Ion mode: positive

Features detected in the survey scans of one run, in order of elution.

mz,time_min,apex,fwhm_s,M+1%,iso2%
334.253,11.71,2.9e1,5,-,-
130.973,11.71,2.5e1,9,-,-
115.973,11.71,2.5e1,6,-,-
527.251,11.72,7.8e1,6,-,-
558.163,11.72,2.3e1,3,-,-
467.138,11.73,1.3e1,4,-,-
117.959,11.73,1.1e1,4,-,-
602.256,11.73,9.2e0,4,-,-
463.224,11.75,8.1e0,5,-,-
336.273,11.75,7.3e1,3,-,-
113.021,11.75,1.8e1,5,-,-
281.096,11.75,7.8e0,5,-,-
455.292,11.76,1.0e1,3,-,-
143.964,11.77,4.4e1,9,-,-
580.296,11.78,3.3e1,4,-,-
496.349,11.79,1.1e2,4,-,-
507.281,11.80,6.3e1,5,-,-
155.989,11.80,7.2e0,2,-,-
522.298,11.81,1.2e2,6,-,-
112.967,11.81,1.3e1,5,-,-
313.926,11.81,8.1e0,6,-,-
141.970,11.81,7.2e1,3,-,-
563.192,11.81,2.5e1,3,-,-
100.016,11.81,9.7e0,6,-,-
158.966,11.82,7.5e1,6,-,-
128.951,11.82,3.0e1,3,-,-
560.185,11.82,1.9e1,6,-,-
142.994,11.82,1.9e1,4,-,-
125.966,11.82,8.1e0,5,-,-
114.071,11.82,4.1e0,3,-,-
619.295,11.83,4.8e1,4,-,-
111.521,11.83,3.6e1,8,-,-
130.971,11.84,2.7e1,3,-,-
113.019,11.84,2.3e1,5,-,-
1103.919,11.84,1.5e1,3,-,-
158.969,11.86,7.8e1,16,-,-
101.504,11.86,9.1e0,4,-,-
126.964,11.86,8.1e0,4,-,-
597.314,11.87,7.5e1,4,-,-
338.282,11.87,3.7e1,6,-,-
596.322,11.87,1.1e1,4,-,-
102.032,11.87,7.7e0,5,-,-
154.985,11.88,3.1e1,5,-,-
660.494,11.88,1.8e1,4,-,-
145.947,11.88,1.8e1,3,-,-
117.961,11.88,1.5e1,6,-,-
112.016,11.89,1.1e2,5,-,-
139.995,11.89,6.3e1,9,-,-
651.218,11.89,1.6e1,5,-,-
468.396,11.89,8.1e0,4,-,-
126.964,11.89,8.1e0,4,-,-
171.996,11.89,7.7e0,3,-,-
579.302,11.90,9.1e1,6,-,-
184.991,11.90,5.1e1,7,-,-
186.971,11.90,4.3e1,6,-,-
110.021,11.91,4.9e1,14,-,-
100.012,11.92,1.7e1,3,-,-
498.395,11.92,4.0e1,5,-,-
182.974,11.92,3.7e1,6,-,-
100.964,11.92,8.1e0,3,-,-
415.300,11.93,4.4e1,4,-,-
115.970,11.93,3.5e1,14,-,-
534.389,11.93,2.3e1,4,-,-
243.891,11.93,1.6e1,4,-,-
124.957,11.93,7.1e0,4,-,-
489.349,11.94,1.1e2,3,-,-
269.212,11.94,3.6e1,7,-,-
145.954,11.94,1.4e1,5,-,-
586.418,11.94,1.0e1,4,-,-
110.518,11.94,9.6e0,8,-,-
974.480,11.94,7.1e0,6,-,-
108.021,11.94,6.1e0,6,-,-
143.968,11.95,4.1e1,7,-,-
113.018,11.95,2.6e1,8,-,-
243.887,11.97,1.5e1,5,-,-
291.259,11.97,7.2e1,8,-,-
459.338,11.97,5.2e1,4,-,-
137.980,11.97,2.0e1,6,-,-
524.312,11.97,1.0e1,5,-,-
337.285,11.98,1.1e2,6,-,-
338.281,11.98,3.2e1,4,-,-
141.970,11.99,7.8e1,3,-,-
336.289,12.00,9.3e1,6,-,-
423.341,12.00,9.2e1,8,-,-
139.994,12.00,5.7e1,10,-,-
241.892,12.00,2.4e1,5,-,-
151.984,12.00,9.1e0,5,-,-
434.252,12.01,2.2e1,5,-,-
620.295,12.01,1.6e1,5,-,-
489.342,12.02,1.1e2,11,-,-
158.968,12.02,6.9e1,30,-,-
528.422,12.02,9.1e1,14,-,-
366.325,12.02,8.5e1,7,-,-
130.973,12.02,2.3e1,3,-,-
442.379,12.02,9.1e0,4,-,-
459.331,12.03,5.4e1,4,-,-
529.266,12.03,3.1e1,3,-,-
223.999,12.03,2.8e1,4,-,-
113.014,12.03,2.7e1,7,-,-
336.284,12.04,9.5e1,5,-,-
397.343,12.04,4.5e1,10,-,-
411.355,12.04,2.2e1,4,-,-
372.284,12.04,1.9e1,6,-,-
337.282,12.05,1.0e2,4,-,-
572.441,12.05,5.2e1,3,-,-
352.311,12.05,4.6e1,4,-,-
619.301,12.05,4.3e1,3,-,-
113.968,12.06,5.2e1,21,-,-
186.974,12.06,3.5e1,2,-,-
126.959,12.07,1.0e1,5,-,-
578.420,12.07,8.1e0,4,-,-
393.326,12.08,5.0e1,9,-,-
179.008,12.08,9.1e0,5,-,-
308.290,12.08,9.1e0,4,-,-
139.028,12.08,1.2e1,8,-,-
518.332,12.09,5.1e1,4,-,-
154.974,12.09,2.7e1,4,-,-
144.995,12.09,1.6e1,5,-,-
112.967,12.09,1.0e1,3,-,-
329.265,12.10,4.7e0,5,-,-
371.284,12.11,9.9e1,8,-,-
100.021,12.11,1.3e1,8,-,-
410.356,12.12,7.3e1,6,-,-
503.368,12.12,3.1e1,5,-,-
112.518,12.12,3.0e1,15,-,-
113.017,12.12,2.6e1,4,-,-
486.148,12.13,1.2e1,6,-,-
108.961,12.13,9.1e0,10,-,-
141.002,12.13,3.4e1,11,-,-
537.364,12.13,2.3e1,6,-,-
437.377,12.13,1.8e1,4,-,-
461.313,12.13,6.1e0,7,-,-
402.300,12.14,8.0e1,7,-,-
358.281,12.14,6.9e1,5,-,-
423.341,12.14,5.1e1,4,-,-
113.965,12.14,4.4e1,3,-,-
487.153,12.14,1.4e1,5,-,-
336.286,12.15,9.2e1,4,-,-
532.399,12.15,2.9e1,6,-,-
400.308,12.15,8.1e0,5,-,-
493.306,12.16,2.9e1,6,-,-
405.257,12.16,2.3e1,6,-,-
361.249,12.16,1.1e1,3,-,-
528.183,12.16,8.1e0,4,-,-
102.030,12.16,5.1e0,4,-,-
518.324,12.17,5.3e1,4,-,-
403.295,12.17,1.6e1,13,-,-
371.278,12.18,1.0e2,7,-,-
130.968,12.18,2.1e1,9,-,-
114.082,12.18,1.0e1,6,-,-
371.286,12.19,1.1e2,6,-,-
480.319,12.19,4.6e1,5,-,-
117.966,12.19,1.3e1,3,-,-
102.088,12.19,7.8e0,3,-,-
624.289,12.19,7.1e0,5,-,-
223.997,12.19,3.3e1,6,-,-
456.294,12.19,2.1e1,5,-,-
533.377,12.20,1.0e1,4,-,-
518.333,12.22,6.0e1,5,-,-
305.273,12.22,2.8e1,5,-,-
113.015,12.22,2.5e1,4,-,-
100.013,12.22,1.5e1,3,-,-
349.301,12.23,5.4e1,5,-,-
243.889,12.24,1.3e1,4,-,-
458.331,12.24,9.1e0,5,-,-
289.628,12.24,8.1e0,2,-,-
405.264,12.24,2.8e1,5,-,-
498.369,12.25,8.0e1,4,-,-
165.992,12.25,2.6e1,4,-,-
519.393,12.25,1.2e1,3,-,-
145.928,12.25,9.1e0,4,-,-
444.309,12.27,1.0e1,6,-,-
141.960,12.28,5.6e1,4,-,-
644.482,12.28,6.1e0,2,-,-
110.022,12.29,4.7e1,13,-,-
149.989,12.29,7.1e0,4,-,-
111.975,12.30,1.4e1,4,-,-
454.384,12.30,2.2e1,5,-,-
117.962,12.30,1.6e1,6,-,-
114.018,12.30,9.1e0,5,-,-
126.963,12.30,8.0e0,4,-,-
164.002,12.30,7.1e0,5,-,-
480.305,12.31,3.5e1,4,-,-
125.965,12.31,1.8e1,4,-,-
102.504,12.31,7.8e0,3,-,-
113.020,12.32,2.7e1,6,-,-
112.965,12.32,1.1e1,2,-,-
111.521,12.33,3.9e1,7,-,-
115.968,12.34,3.5e1,12,-,-
101.508,12.34,1.1e1,4,-,-
169.981,12.35,1.3e1,3,-,-
140.998,12.35,3.5e1,5,-,-
112.519,12.37,3.1e1,8,-,-
380.230,12.37,4.1e0,3,-,-
900.499,12.37,4.1e0,4,-,-
556.450,12.38,2.7e1,4,-,-
100.950,12.38,6.1e0,4,-,-
241.891,12.39,2.9e1,8,-,-
597.317,12.39,2.4e1,4,-,-
579.295,12.40,5.7e1,8,-,-
141.969,12.41,7.4e1,3,-,-
100.011,12.41,1.6e1,3,-,-
168.000,12.41,4.9e0,8,-,-
112.520,12.42,2.7e1,3,-,-
128.955,12.43,3.1e1,2,-,-
165.989,12.43,3.0e1,7,-,-
380.366,12.43,5.1e0,4,-,-
703.404,12.44,2.0e1,4,-,-
619.314,12.44,1.4e1,4,-,-
113.967,12.45,5.5e1,17,-,-
113.016,12.45,3.7e1,6,-,-
102.022,12.46,8.1e0,5,-,-
109.965,12.46,3.0e0,4,-,-
579.300,12.46,6.4e1,3,-,-
190.977,12.46,6.1e0,4,-,-
224.000,12.47,2.8e1,3,-,-
117.961,12.47,1.4e1,7,-,-
433.248,12.48,2.6e1,4,-,-
140.954,12.49,1.9e1,5,-,-
114.078,12.49,1.1e1,4,-,-
169.981,12.49,1.0e1,3,-,-
245.885,12.50,5.1e0,2,-,-
139.991,12.51,8.4e1,4,-,-
301.146,12.51,3.1e1,5,-,-
115.968,12.52,3.9e1,8,-,-
156.996,12.52,1.4e1,8,-,-
137.978,12.52,2.0e1,4,-,-
109.521,12.52,4.1e0,4,-,-
149.029,12.53,2.4e1,5,-,-
474.357,12.54,1.8e1,5,-,-
113.967,12.55,5.1e1,23,-,-
125.966,12.55,1.7e1,5,-,-
150.004,12.55,1.0e1,2,-,-
146.989,12.56,7.1e0,4,-,-
182.000,12.56,3.0e0,5,-,-
523.362,12.57,9.9e1,7,-,-
158.967,12.58,5.7e1,20,-,-
495.386,12.58,1.9e1,5,-,-
110.020,12.59,4.6e1,19,-,-
113.016,12.59,2.6e1,9,-,-
619.290,12.60,1.7e1,5,-,-
102.503,12.60,5.1e0,5,-,-
473.353,12.61,9.3e1,5,-,-
225.004,12.61,1.1e1,6,-,-
109.019,12.61,5.1e0,4,-,-
115.971,12.62,4.1e1,5,-,-
114.071,12.62,8.1e0,5,-,-
109.979,12.62,6.1e0,3,-,-
468.390,12.63,6.1e1,6,-,-
186.978,12.63,4.1e1,4,-,-
507.259,12.63,1.3e1,4,-,-
568.333,12.63,3.0e0,4,-,-
468.403,12.63,5.1e1,7,-,-
117.962,12.63,1.6e1,12,-,-
335.259,12.64,6.2e1,4,-,-
139.030,12.64,1.1e1,6,-,-
512.414,12.65,4.7e1,4,-,-
100.009,12.65,1.8e1,5,-,-
143.966,12.66,5.6e1,10,-,-
149.031,12.66,2.2e1,3,-,-
393.317,12.66,8.8e0,5,-,-
473.359,12.67,1.0e2,5,-,-
145.955,12.67,2.6e1,6,-,-
101.067,12.67,1.4e1,8,-,-
415.209,12.67,9.0e0,6,-,-
250.862,12.67,6.1e0,4,-,-
112.521,12.68,3.0e1,14,-,-
557.431,12.68,1.2e1,5,-,-
111.977,12.68,1.2e1,7,-,-
432.382,12.68,7.1e0,4,-,-
100.948,12.68,5.9e0,5,-,-
518.476,12.68,4.1e0,4,-,-
354.918,12.68,4.1e0,4,-,-
407.352,12.68,2.9e1,5,-,-
474.350,12.68,2.9e1,2,-,-
140.958,12.68,2.8e1,8,-,-
258.888,12.68,1.5e1,3,-,-
101.012,12.68,1.3e1,8,-,-
102.031,12.68,5.8e0,8,-,-
184.993,12.69,6.0e1,18,-,-
100.510,12.69,5.6e1,12,-,-
113.020,12.69,2.7e1,8,-,-
126.979,12.69,9.9e0,6,-,-
424.369,12.70,2.7e1,5,-,-
751.546,12.71,5.1e0,4,-,-
109.967,12.72,4.1e0,4,-,-
468.391,12.73,5.9e1,11,-,-
101.506,12.74,1.4e1,4,-,-
182.970,12.74,6.2e1,6,-,-
115.968,12.74,3.7e1,15,-,-
128.955,12.74,2.9e1,9,-,-
137.971,12.74,2.2e1,12,-,-
149.992,12.74,1.3e1,4,-,-
108.969,12.74,1.2e1,4,-,-
108.018,12.74,9.1e0,4,-,-
155.997,12.74,7.1e0,5,-,-
473.356,12.77,9.0e1,5,35,-
101.511,12.77,1.9e1,4,-,-
254.917,12.77,8.1e0,5,-,-
133.927,12.77,3.0e0,6,-,-
186.984,12.78,4.2e1,4,-,-
223.998,12.78,4.0e1,9,-,-
433.234,12.79,1.3e1,6,-,-
184.991,12.79,6.5e1,4,-,-
407.335,12.79,3.9e1,4,-,-
436.401,12.80,7.1e0,3,-,-
143.964,12.81,4.7e1,5,-,-
155.977,12.81,1.0e1,5,-,-
114.974,12.81,6.6e0,5,-,-
524.307,12.82,1.9e1,3,-,-
534.516,12.82,7.1e0,3,-,-
196.001,12.83,2.2e1,9,-,-
100.510,12.85,6.1e1,3,-,-
143.968,12.85,5.9e1,9,-,-
112.523,12.85,5.0e1,8,-,-
424.376,12.85,3.2e1,5,-,-
812.468,12.85,2.8e1,4,-,-
142.990,12.85,2.5e1,8,-,-
258.910,12.85,1.0e1,3,-,-
101.506,12.85,1.0e1,3,-,-
108.965,12.85,1.5e1,4,-,-
101.069,12.85,1.2e1,4,-,-
622.390,12.86,1.3e1,4,-,-
113.016,12.87,2.7e1,8,-,-
186.975,12.88,4.5e1,4,-,-
284.908,12.88,1.1e1,5,-,-
159.973,12.88,7.3e0,7,-,-
174.974,12.89,8.1e0,5,-,-
524.322,12.90,1.4e1,4,-,-
110.522,12.90,4.1e0,5,-,-
430.320,12.90,2.6e1,7,-,-
108.025,12.90,9.1e0,4,-,-
703.544,12.90,6.1e0,5,-,-
102.514,12.90,6.1e0,3,-,-
128.953,12.92,2.5e1,6,-,-
747.454,12.92,2.3e1,4,-,-
102.033,12.93,7.5e0,4,-,-
145.953,12.94,2.1e1,5,-,-
100.957,12.94,7.1e0,5,-,-
152.985,12.94,6.4e0,4,-,-
184.994,12.95,7.1e1,14,-,-
114.021,12.95,8.1e0,6,-,-
223.998,12.96,4.4e1,7,-,-
140.998,12.96,3.8e1,11,-,-
728.512,12.96,5.1e0,4,-,-
110.522,12.96,4.1e0,5,-,-
812.463,12.96,3.4e1,5,-,-
182.974,12.97,7.2e1,8,-,-
113.019,12.97,3.0e1,7,-,-
895.490,12.98,2.8e1,3,-,-
386.309,12.98,2.4e1,5,-,-
256.932,12.99,1.5e1,4,-,-
143.966,13.00,6.4e1,27,-,-
138.976,13.01,1.4e1,4,-,-
100.018,13.01,1.3e1,6,-,-
156.990,13.01,1.7e1,6,-,-
126.969,13.01,1.3e1,5,-,-
110.021,13.02,3.5e1,8,-,-
545.393,13.03,4.4e1,3,-,-
102.031,13.03,6.1e0,3,-,-
223.991,13.04,4.3e1,5,-,-
571.488,13.04,1.3e1,6,-,-
455.253,13.04,1.2e1,3,-,-
144.991,13.06,2.1e1,3,-,-
141.972,13.06,8.8e1,7,-,-
896.537,13.06,2.0e1,6,-,-
113.969,13.07,3.8e1,5,-,-
142.989,13.07,2.1e1,4,-,-
146.970,13.07,5.8e0,5,-,-
149.037,13.09,1.1e1,5,-,-
101.505,13.09,1.0e1,5,-,-
113.020,13.10,3.7e1,8,-,-
335.271,13.10,3.4e1,7,-,-
130.967,13.10,1.2e1,7,-,-
430.311,13.10,7.1e0,3,-,-
110.021,13.11,4.1e1,15,-,-
241.890,13.12,2.6e1,3,-,-
149.990,13.12,1.1e1,3,-,-
282.914,13.12,1.0e1,2,-,-
101.510,13.12,1.0e1,4,-,-
113.963,13.12,2.9e1,5,-,-
570.464,13.12,2.6e1,5,-,-
184.990,13.13,7.2e1,7,-,-
341.272,13.13,5.2e1,5,-,-
545.389,13.13,2.4e1,6,-,-
896.515,13.13,2.3e1,4,-,-
182.972,13.15,7.1e1,4,-,-
507.326,13.17,2.2e1,5,-,-
101.016,13.17,9.1e0,4,-,-
302.981,13.17,8.1e0,4,-,-
141.958,13.17,5.0e1,5,-,-
124.968,13.17,1.2e1,8,-,-
108.023,13.17,1.1e1,4,-,-
111.523,13.19,6.1e1,48,-,-
526.448,13.19,4.1e1,4,-,-
153.955,13.19,9.1e0,3,-,-
101.971,13.19,4.1e0,5,-,-
813.438,13.21,6.5e0,5,-,-
182.975,13.22,7.8e1,7,-,-
241.895,13.22,3.2e1,6,-,-
